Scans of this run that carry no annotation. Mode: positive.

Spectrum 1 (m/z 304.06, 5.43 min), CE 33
286.85:100 199.15:22

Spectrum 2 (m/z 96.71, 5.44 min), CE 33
96.99:19 95.87:100

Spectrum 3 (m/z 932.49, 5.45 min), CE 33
915.87:4 900.90:7 872.96:6 862.75:7 858.90:4 858.03:9 794.77:4 735.58:8 677.57:4 675.84:7 674.91:10 660.73:4 655.80:8 654.54:8 653.54:51 652.40:22 647.65:5 634.85:7 633.79:18 631.85:9 616.92:5 615.36:5 594.56:8 593.44:32 591.51:100 573.73:46 335.43:33 317.30:6 313.30:26 287.22:13

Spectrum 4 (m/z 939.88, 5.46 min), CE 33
776.72:12 775.79:6 683.61:24 682.61:100 681.57:87 661.58:11 660.59:51 659.57:50 520.50:5

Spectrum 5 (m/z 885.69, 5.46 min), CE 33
858.87:8 857.87:15 853.76:6 608.50:26 607.48:100 579.51:5 548.45:14 547.44:49

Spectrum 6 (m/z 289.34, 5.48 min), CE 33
271.27:100 245.29:10 231.17:19 215.12:8 201.31:5 161.13:4 135.00:5 133.02:6

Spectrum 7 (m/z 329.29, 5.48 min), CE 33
312.54:5 311.38:100 282.48:5

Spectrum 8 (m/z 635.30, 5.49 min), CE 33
329.38:100

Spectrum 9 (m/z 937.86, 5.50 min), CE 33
775.81:9 682.70:30 681.60:100 660.62:13 659.56:45 519.52:6

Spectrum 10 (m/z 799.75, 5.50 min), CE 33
522.53:20 521.51:94 520.48:21 519.46:100

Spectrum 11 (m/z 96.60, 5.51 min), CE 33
96.82:20 95.80:100

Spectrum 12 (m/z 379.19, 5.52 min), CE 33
361.80:97 360.96:4 250.17:100

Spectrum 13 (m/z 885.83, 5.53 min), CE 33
858.78:9 857.82:16 608.44:26 607.44:100 579.45:4 548.50:16 547.52:51

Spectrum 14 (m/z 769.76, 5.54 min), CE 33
520.57:8 519.56:42 492.46:20 491.47:100

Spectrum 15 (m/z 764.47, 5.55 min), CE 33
585.60:100 567.80:15 335.44:5

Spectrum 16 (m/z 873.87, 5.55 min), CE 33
595.51:9 594.49:37 593.60:100 592.70:17 534.50:19 533.49:43

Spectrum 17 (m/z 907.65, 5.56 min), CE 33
630.43:4 629.48:15 554.42:29 553.44:100

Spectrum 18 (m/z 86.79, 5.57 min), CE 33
86.94:100 86.02:6

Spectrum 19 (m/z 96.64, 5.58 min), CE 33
96.88:16 95.78:100

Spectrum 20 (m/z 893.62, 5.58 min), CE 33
615.40:7 540.42:28 539.43:100

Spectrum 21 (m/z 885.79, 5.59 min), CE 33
858.78:8 857.75:16 608.43:25 607.39:100 579.45:5 548.46:16 547.52:51

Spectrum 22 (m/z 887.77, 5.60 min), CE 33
858.83:9 857.80:15 609.48:9 608.44:38 607.43:100 606.82:12 548.52:17 547.47:44

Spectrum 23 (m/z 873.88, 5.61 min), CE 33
595.50:11 594.50:52 593.63:100 593.00:56 535.54:5 534.56:25 533.54:58

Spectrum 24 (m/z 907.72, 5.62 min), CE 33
629.35:16 554.48:27 553.45:100

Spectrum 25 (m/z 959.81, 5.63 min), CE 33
797.75:5 682.52:26 681.52:100 519.55:8

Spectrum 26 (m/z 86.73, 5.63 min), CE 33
86.97:100 86.08:7

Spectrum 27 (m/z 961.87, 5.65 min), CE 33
797.79:5 683.59:10 682.59:41 681.64:100 519.48:6

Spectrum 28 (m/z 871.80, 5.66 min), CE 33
594.46:25 593.51:100 592.62:21 534.48:16 533.52:51

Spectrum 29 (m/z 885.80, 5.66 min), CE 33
858.79:8 857.72:15 608.53:26 607.49:100 579.48:4 548.51:14 547.47:49

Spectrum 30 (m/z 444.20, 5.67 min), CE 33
430.28:60 429.42:40 428.37:11 427.32:100 426.64:25 417.46:33 416.48:42 415.17:21 412.52:4 402.46:4 401.42:6 261.24:4

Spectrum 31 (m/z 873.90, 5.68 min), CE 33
595.47:8 594.47:40 593.46:100 592.50:14 535.47:4 534.53:18 533.50:42

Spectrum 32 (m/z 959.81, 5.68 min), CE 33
797.69:7 682.71:28 681.61:100 519.47:8

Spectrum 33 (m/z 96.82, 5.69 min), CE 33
96.96:20 95.91:100

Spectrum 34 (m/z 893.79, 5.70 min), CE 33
615.28:7 540.47:27 539.43:100

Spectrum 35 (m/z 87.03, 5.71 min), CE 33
86.89:100 86.04:5

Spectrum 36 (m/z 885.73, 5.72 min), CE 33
858.75:7 857.75:14 608.51:21 607.49:100 548.50:11 547.49:41

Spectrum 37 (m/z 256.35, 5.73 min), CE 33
239.25:8 238.31:7 237.33:8 228.22:5 223.10:7 219.25:5 214.34:9 200.20:17 186.12:19 172.01:18 162.94:5 158.12:19 149.18:5 144.12:18 135.07:9 129.99:25 121.08:5 116.01:47 107.01:6 102.04:99 99.96:5 96.98:9 95.00:6 92.96:5 87.92:100 85.81:4 84.84:5 82.91:7

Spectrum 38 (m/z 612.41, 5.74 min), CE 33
595.52:32 577.67:71 356.27:7 355.17:6 339.39:82 313.42:100

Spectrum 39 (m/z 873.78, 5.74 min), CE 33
595.53:8 594.53:40 593.56:100 592.72:19 534.44:17 533.38:42

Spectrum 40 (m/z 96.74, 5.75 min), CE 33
96.91:13 95.84:100

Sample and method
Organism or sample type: Nicotiana tabacum
Sample: material: leaf; method: LC-MS positive ion mode, Thermo LTQ; strain: White Burley
Project: M-CMV infected Nicotiana tabacum
